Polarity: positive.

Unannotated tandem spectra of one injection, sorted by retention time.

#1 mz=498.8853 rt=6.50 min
Large (over 30%): m/z 226.952
Medium (10 to 30%): m/z 430.842; 362.928; 225.054
Small (up to 10%): m/z 496.837; 372.956; 367.818; 361.027; 332.927; 332.914; 294.934; 293.039; 273.114; 228.954; 227.955; 226.988; 226.975; 226.053

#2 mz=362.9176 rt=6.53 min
Large (over 30%): m/z 226.954
Medium (10 to 30%): m/z 348.951; 336.819; 319.963; 295.907; 294.873; 293.946; 281.969; 267.910; 251.131; 250.949; 233.889; 226.978; 226.941; 225.054; 224.942; 203.053; 202.867

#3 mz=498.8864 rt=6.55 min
Large (over 30%): m/z 226.951
Medium (10 to 30%): m/z 430.830; 293.033; 283.174; 225.053
Small (up to 10%): m/z 479.484; 478.976; 393.958; 364.906; 362.922; 361.023; 340.860; 302.913; 294.940; 288.926; 284.173; 260.948; 231.156

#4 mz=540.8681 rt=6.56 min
Large (over 30%): m/z 336.922; 327.199; 226.954; 200.958
Medium (10 to 30%): m/z 514.911; 513.881; 472.895; 424.820; 420.356; 404.919; 329.203; 316.797; 290.870; 254.919; 250.972; 225.055; 225.036; 208.983

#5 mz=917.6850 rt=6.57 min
Large (over 30%): m/z 226.950
Medium (10 to 30%): m/z 637.487; 637.470; 599.485; 446.892; 396.889; 362.927; 361.019; 198.954
Small (up to 10%): m/z 846.322; 712.341; 637.511; 600.503; 598.882; 579.910; 320.220; 259.210; 238.900

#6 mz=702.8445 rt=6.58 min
Large (over 30%): m/z 430.906; 226.954
Medium (10 to 30%): m/z 569.908; 362.925; 226.968; 216.922; 198.956
Small (up to 10%): m/z 676.919; 555.338; 534.899; 493.930; 430.930; 413.902; 398.145; 272.945; 242.920; 211.136; 200.952

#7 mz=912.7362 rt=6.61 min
Large (over 30%): m/z 878.726; 877.727; 226.952
Medium (10 to 30%): m/z 878.775; 599.524; 599.500; 597.493; 597.469; 597.462; 337.269; 288.923; 272.946; 263.245; 261.222; 245.222
Small (up to 10%): m/z 877.779; 598.498; 317.249

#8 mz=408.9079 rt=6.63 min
Large (over 30%): m/z 274.914; 272.989; 272.957; 204.955; 195.126
Medium (10 to 30%): m/z 389.139; 362.914; 355.031; 339.158; 327.028; 320.949; 288.918; 273.973; 262.124; 245.070; 226.953; 226.939; 195.090

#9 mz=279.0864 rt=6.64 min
Large (over 30%): m/z 201.045
Medium (10 to 30%): m/z 235.061; 219.057; 203.101; 203.005; 202.051
Small (up to 10%): m/z 261.176; 250.208; 250.186; 237.942; 237.039; 236.989; 231.021; 218.021; 205.171; 205.082; 196.922; 194.992

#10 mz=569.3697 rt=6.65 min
Large (over 30%): m/z 226.951
Medium (10 to 30%): m/z 540.941; 467.887; 465.872; 432.921; 432.840; 430.911; 412.935; 384.932; 371.233; 362.931; 362.916; 320.957; 294.937; 270.955; 242.924; 232.903; 216.928

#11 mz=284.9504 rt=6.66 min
Large (over 30%): m/z 283.258; 283.227; 283.132; 265.955; 265.261; 262.987; 254.964; 252.214; 250.179; 245.986; 238.087; 233.185; 229.219; 228.969; 215.929; 208.967; 205.154; 199.044

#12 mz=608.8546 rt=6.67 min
Large (over 30%): m/z 472.909; 404.913; 362.923; 336.930; 226.954; 225.058; 200.950
Medium (10 to 30%): m/z 581.011; 470.855; 420.880; 395.008; 336.966; 336.953; 329.893; 311.295; 258.966; 244.926; 198.973

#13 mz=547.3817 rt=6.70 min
Large (over 30%): m/z 305.138
Medium (10 to 30%): m/z 323.151; 306.138; 226.953
Small (up to 10%): m/z 528.857; 490.805; 486.920; 479.231; 466.799; 430.906; 372.888; 336.800; 326.938; 305.172; 242.927; 226.941; 200.951; 198.955

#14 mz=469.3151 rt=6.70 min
Large (over 30%): m/z 283.176; 262.922
Medium (10 to 30%): m/z 427.953; 413.274; 387.965; 361.027; 360.954; 326.964; 324.955; 320.859; 286.153; 275.912; 264.130; 263.924; 258.951; 226.952; 200.952; 194.927

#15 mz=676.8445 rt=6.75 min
Large (over 30%): m/z 495.261; 226.949
Medium (10 to 30%): m/z 663.458; 608.870; 579.899; 540.874; 540.831; 528.892; 472.846; 457.001; 441.990; 404.905; 362.914; 331.901; 284.956; 270.957; 236.924; 200.949

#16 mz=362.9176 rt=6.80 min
Large (over 30%): m/z 226.948
Medium (10 to 30%): m/z 361.219; 361.184; 361.134; 360.323; 321.938; 319.993; 317.048; 248.974; 245.180; 244.866; 226.976; 226.893; 226.057; 225.059; 224.953; 206.892; 204.911

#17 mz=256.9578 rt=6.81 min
Large (over 30%): m/z 243.080; 240.250; 239.122; 227.789; 220.178; 220.162; 215.004; 207.055; 205.113; 199.976; 197.077

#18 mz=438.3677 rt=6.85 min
Large (over 30%): m/z 239.146
Medium (10 to 30%): m/z 381.934; 368.879; 342.985; 304.962; 304.891; 300.888; 244.949; 232.909; 221.138
Small (up to 10%): m/z 381.952; 352.066; 344.965; 300.900; 294.964; 249.013; 230.869; 221.148

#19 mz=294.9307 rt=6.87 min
Large (over 30%): m/z 226.956; 226.056; 226.042; 225.050
Medium (10 to 30%): m/z 293.240; 293.114; 264.272; 253.105; 239.080; 237.926; 236.107; 232.960; 232.925; 227.953; 222.968; 219.014; 217.109; 210.155

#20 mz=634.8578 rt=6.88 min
Large (over 30%): m/z 430.915; 362.926; 226.951
Medium (10 to 30%): m/z 567.906; 531.856; 498.918; 434.846; 281.907; 270.953; 242.927; 232.910; 225.055; 200.948; 198.959
Small (up to 10%): m/z 498.845; 489.782; 416.928; 226.924

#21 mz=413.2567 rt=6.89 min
Large (over 30%): m/z 397.296; 391.925; 386.892; 380.141; 367.331; 354.100; 343.062; 336.960; 317.939; 312.107; 307.172; 301.144; 287.283; 226.941; 226.052; 202.129; 199.035; 195.116

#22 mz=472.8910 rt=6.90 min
Large (over 30%): m/z 200.951
Medium (10 to 30%): m/z 379.027; 294.918; 270.973; 226.950
Small (up to 10%): m/z 470.343; 433.098; 405.101; 376.886; 357.860; 293.943; 288.954; 288.918; 286.949; 280.870; 250.891; 226.995; 202.861

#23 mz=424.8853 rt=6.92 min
Large (over 30%): m/z 288.921; 245.114; 239.147; 226.952; 220.937
Medium (10 to 30%): m/z 357.146; 331.926; 305.923; 289.938; 289.923; 288.947; 246.119; 238.897; 226.948; 225.053; 218.915
Small (up to 10%): m/z 367.240; 248.036

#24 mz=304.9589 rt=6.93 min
Large (over 30%): m/z 245.118
Medium (10 to 30%): m/z 303.137; 270.178; 265.917; 256.200; 246.123; 242.975; 236.111; 234.904; 212.066; 208.879; 202.928; 200.169
Small (up to 10%): m/z 264.872; 246.248; 225.889; 222.937; 195.090

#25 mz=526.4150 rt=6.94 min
Large (over 30%): m/z 327.200; 256.959; 226.961; 226.948; 198.956
Medium (10 to 30%): m/z 509.407; 469.328; 467.842; 458.284; 342.945; 331.911; 327.217; 320.959; 296.961; 288.922; 268.897; 230.974; 225.059

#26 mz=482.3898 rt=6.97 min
Large (over 30%): m/z 283.174; 226.949
Medium (10 to 30%): m/z 278.898
Small (up to 10%): m/z 412.838; 412.800; 359.867; 336.182; 327.080; 301.202; 288.910; 286.936; 284.199; 278.979; 271.258; 268.945; 248.950; 236.923; 200.949

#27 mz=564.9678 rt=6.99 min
Large (over 30%): m/z 430.911; 362.924; 361.025; 294.938; 226.951; 225.052
Medium (10 to 30%): m/z 450.888; 438.890; 430.945; 430.854; 381.902; 368.867; 332.927; 294.878; 288.922; 228.951; 226.069; 198.956

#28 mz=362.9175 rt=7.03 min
Large (over 30%): m/z 226.951
Medium (10 to 30%): m/z 321.968; 302.987; 295.957; 258.875; 244.914; 227.969; 226.058; 226.031; 225.051; 224.927; 224.903; 206.074; 194.932
Small (up to 10%): m/z 226.045; 210.910; 195.122; 194.987

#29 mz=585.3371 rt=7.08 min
Large (over 30%): m/z 226.952
Medium (10 to 30%): m/z 528.956; 506.936; 473.827; 472.870; 462.867; 462.841; 409.907; 398.905; 384.860; 382.923; 371.227; 331.920; 312.944; 288.918; 284.963; 227.955; 198.957

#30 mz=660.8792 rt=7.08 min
Large (over 30%): m/z 226.950
Medium (10 to 30%): m/z 592.905; 592.888; 566.892; 462.956; 460.922; 436.828; 430.916; 422.785; 338.792; 334.926; 288.925; 272.939; 242.920; 225.057; 225.045; 220.940; 200.950

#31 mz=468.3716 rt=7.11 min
Large (over 30%): m/z 283.175; 262.922; 226.951
Medium (10 to 30%): m/z 376.417; 340.917; 340.886; 331.919; 330.915; 330.854; 316.904; 308.942; 301.944; 288.926; 272.905; 245.116; 220.935; 211.224; 194.936

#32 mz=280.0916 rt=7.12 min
Large (over 30%): m/z 280.094; 250.180; 219.056; 201.046
Medium (10 to 30%): m/z 277.111; 265.136; 256.901; 239.978; 234.114; 225.054; 214.007; 206.019; 203.074; 203.002; 202.043; 201.075; 201.060; 199.044

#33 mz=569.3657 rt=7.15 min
Large (over 30%): m/z 430.902; 376.918; 362.923; 226.991; 226.966; 226.954; 198.957
Medium (10 to 30%): m/z 499.933; 487.811; 456.915; 430.926; 388.909; 371.226; 368.881; 364.972; 318.893; 310.919; 200.956

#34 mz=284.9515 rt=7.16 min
Large (over 30%): m/z 283.209; 283.134; 267.122; 251.204; 241.122; 239.046; 228.948; 226.888; 225.891; 224.983; 224.171; 221.988; 218.919; 216.944; 209.967; 208.961; 207.102; 201.053

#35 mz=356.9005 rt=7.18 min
Large (over 30%): m/z 220.935
Medium (10 to 30%): m/z 338.330; 254.246; 253.295
Small (up to 10%): m/z 340.230; 324.332; 303.329; 303.305; 296.914; 288.928; 268.266; 259.945; 255.967; 244.875; 240.986; 232.982; 232.911; 214.965

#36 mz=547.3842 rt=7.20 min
Large (over 30%): m/z 305.138
Medium (10 to 30%): m/z 323.147; 306.150; 306.137; 226.950; 211.025; 198.955
Small (up to 10%): m/z 491.919; 472.903; 434.877; 405.840; 361.025; 340.934; 305.173; 272.945; 270.967; 216.914; 212.139

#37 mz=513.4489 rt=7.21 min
Large (over 30%): m/z 489.807; 436.933; 327.195; 226.948
Medium (10 to 30%): m/z 379.900; 377.020; 348.811; 338.948; 333.271; 308.967; 272.975; 270.966; 267.930; 240.918; 239.155; 220.874; 206.908; 198.955

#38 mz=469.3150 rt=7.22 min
Large (over 30%): m/z 425.856; 393.767; 365.666; 304.956; 283.177; 268.901; 262.919; 226.949; 218.928; 200.988; 198.953
Medium (10 to 30%): m/z 265.109; 257.247; 238.164; 215.041; 204.955; 204.909; 203.068

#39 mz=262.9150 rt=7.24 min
Large (over 30%): m/z 231.054; 204.075; 203.075
Medium (10 to 30%): m/z 261.116; 236.038; 234.041; 233.035; 228.954; 227.031; 221.083; 219.997; 219.069; 215.057; 215.041; 210.155; 207.139; 203.094; 197.028

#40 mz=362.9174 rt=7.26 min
Large (over 30%): m/z 226.954; 225.053
Medium (10 to 30%): m/z 361.227; 305.942; 295.952; 294.066; 293.877; 291.994; 283.047; 267.956; 265.962; 258.855; 250.886; 248.024; 245.878; 218.888; 216.915; 197.192

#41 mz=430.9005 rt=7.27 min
Large (over 30%): m/z 226.952
Medium (10 to 30%): m/z 226.968; 225.050
Small (up to 10%): m/z 393.357; 387.982; 371.934; 361.030; 295.159; 294.942; 293.049; 271.175; 270.947; 227.980; 227.956; 227.048; 225.084; 225.068; 216.914

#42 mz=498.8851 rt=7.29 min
Large (over 30%): m/z 226.950
Medium (10 to 30%): m/z 293.041; 283.175; 225.051
Small (up to 10%): m/z 482.811; 481.228; 479.504; 431.866; 430.846; 391.979; 387.139; 362.921; 361.027; 294.940; 227.953; 226.978; 216.920; 214.965

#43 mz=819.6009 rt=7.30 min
Large (over 30%): m/z 226.950
Medium (10 to 30%): m/z 817.603; 431.925; 256.960; 216.915; 197.081
Small (up to 10%): m/z 784.219; 778.750; 770.848; 743.105; 566.889; 427.035; 411.862; 362.940; 362.923; 227.950; 209.001; 198.957

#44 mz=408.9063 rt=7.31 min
Large (over 30%): m/z 272.944; 195.125
Medium (10 to 30%): m/z 380.032; 357.036; 312.031; 263.932; 254.991; 226.952; 204.956
Small (up to 10%): m/z 341.975; 338.922; 325.935; 317.259; 305.182; 263.964; 248.161; 209.051; 198.153

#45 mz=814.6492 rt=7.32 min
Large (over 30%): m/z 226.952; 197.081
Medium (10 to 30%): m/z 200.953; 197.094
Small (up to 10%): m/z 814.661; 798.648; 608.824; 479.239; 430.915; 371.199; 352.890; 294.935; 288.921; 242.924; 237.113; 228.954; 226.826; 198.955

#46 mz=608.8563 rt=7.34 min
Large (over 30%): m/z 430.912; 404.910; 362.929; 361.024; 336.925; 226.965; 226.952; 220.935; 201.956; 200.953
Medium (10 to 30%): m/z 560.737; 472.833; 356.902; 291.220; 255.974; 232.902; 227.968; 216.919

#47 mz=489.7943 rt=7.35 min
Large (over 30%): m/z 288.922; 226.956; 226.952
Medium (10 to 30%): m/z 459.891; 442.915; 425.043; 411.181; 380.846; 352.908; 300.971; 284.990; 257.176; 242.924; 241.148; 220.938; 203.081; 200.952; 198.953

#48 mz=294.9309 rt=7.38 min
Large (over 30%): m/z 226.952; 225.052
Medium (10 to 30%): m/z 293.196; 293.175; 279.901; 277.213; 268.989; 252.924; 249.185; 248.962; 246.192; 244.198; 240.982; 236.128; 227.057; 226.891; 225.073; 208.967

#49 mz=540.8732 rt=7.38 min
Large (over 30%): m/z 336.925; 327.203; 226.951; 200.953
Medium (10 to 30%): m/z 521.534; 486.006; 482.825; 433.784; 419.010; 404.912; 382.920; 330.859; 328.189; 327.219; 311.064; 285.038; 265.046; 200.973

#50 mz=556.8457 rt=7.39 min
Large (over 30%): m/z 371.227; 226.951
Medium (10 to 30%): m/z 511.739; 497.878; 487.825; 430.959; 420.893; 394.869; 388.911; 353.916; 352.888; 333.019; 288.923; 284.958; 272.964; 254.969; 247.041; 226.970

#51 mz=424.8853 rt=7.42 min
Large (over 30%): m/z 288.922; 245.116; 239.149; 220.934; 203.067
Medium (10 to 30%): m/z 397.008; 357.147; 356.804; 355.004; 343.005; 338.968; 331.922; 288.944; 288.938; 263.129; 246.124; 226.950; 218.929

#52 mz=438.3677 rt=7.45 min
Large (over 30%): m/z 300.899; 239.151
Medium (10 to 30%): m/z 409.942; 381.934; 377.908; 343.031; 304.964; 304.920; 301.210; 283.175; 246.993; 236.978; 227.195; 226.952; 226.043; 214.967; 204.931; 197.126

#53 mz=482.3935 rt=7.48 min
Large (over 30%): m/z 283.175; 226.952
Medium (10 to 30%): m/z 465.378; 419.013; 413.388; 398.963; 384.930; 377.855; 327.205; 288.920; 285.178; 284.954; 281.807; 240.167; 226.938; 207.139; 198.956
Small (up to 10%): m/z 301.840

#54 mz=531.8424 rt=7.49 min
Large (over 30%): m/z 489.803; 398.895; 329.212; 226.953
Medium (10 to 30%): m/z 468.943; 465.235; 430.899; 396.895; 396.036; 359.815; 340.969; 288.914; 270.978; 258.962; 226.938; 226.893; 208.881; 200.951

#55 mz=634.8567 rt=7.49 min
Large (over 30%): m/z 430.921; 362.926; 361.022; 226.948; 225.058
Medium (10 to 30%): m/z 588.901; 569.377; 546.696; 498.907; 468.930; 444.924; 400.833; 369.957; 294.932; 293.047; 270.953; 226.977; 220.931

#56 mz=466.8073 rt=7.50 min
Large (over 30%): m/z 283.174; 262.919; 226.951
Medium (10 to 30%): m/z 413.388; 401.158; 388.918; 356.004; 353.907; 353.041; 339.908; 328.000; 286.021; 272.988; 262.940; 245.944; 228.913; 211.213; 194.934

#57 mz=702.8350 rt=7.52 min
Large (over 30%): m/z 430.911; 226.952
Medium (10 to 30%): m/z 570.890; 566.899; 566.880; 557.870; 546.934; 534.836; 498.899; 431.917; 394.817; 362.928; 294.928; 258.954; 242.926; 226.997; 226.970; 216.918

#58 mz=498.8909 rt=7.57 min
Large (over 30%): m/z 226.951
Medium (10 to 30%): m/z 362.923; 361.032; 283.172
Small (up to 10%): m/z 497.388; 422.956; 372.938; 368.940; 362.873; 344.866; 331.924; 308.888; 294.937; 294.904; 283.187; 272.942; 226.975; 225.059

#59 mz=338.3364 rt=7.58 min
Large (over 30%): m/z 302.205; 280.908; 254.961; 225.055
Medium (10 to 30%): m/z 321.257; 303.297; 294.889; 279.087; 273.983; 263.158; 259.018; 252.947; 244.990; 227.061; 225.128; 211.195; 203.096; 200.952

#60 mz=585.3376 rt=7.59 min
Large (over 30%): m/z 382.920; 226.954; 225.051; 216.922; 198.957
Medium (10 to 30%): m/z 465.965; 448.898; 447.890; 422.904; 379.024; 371.237; 361.076; 333.927; 298.981; 270.729; 243.954; 243.930; 226.969
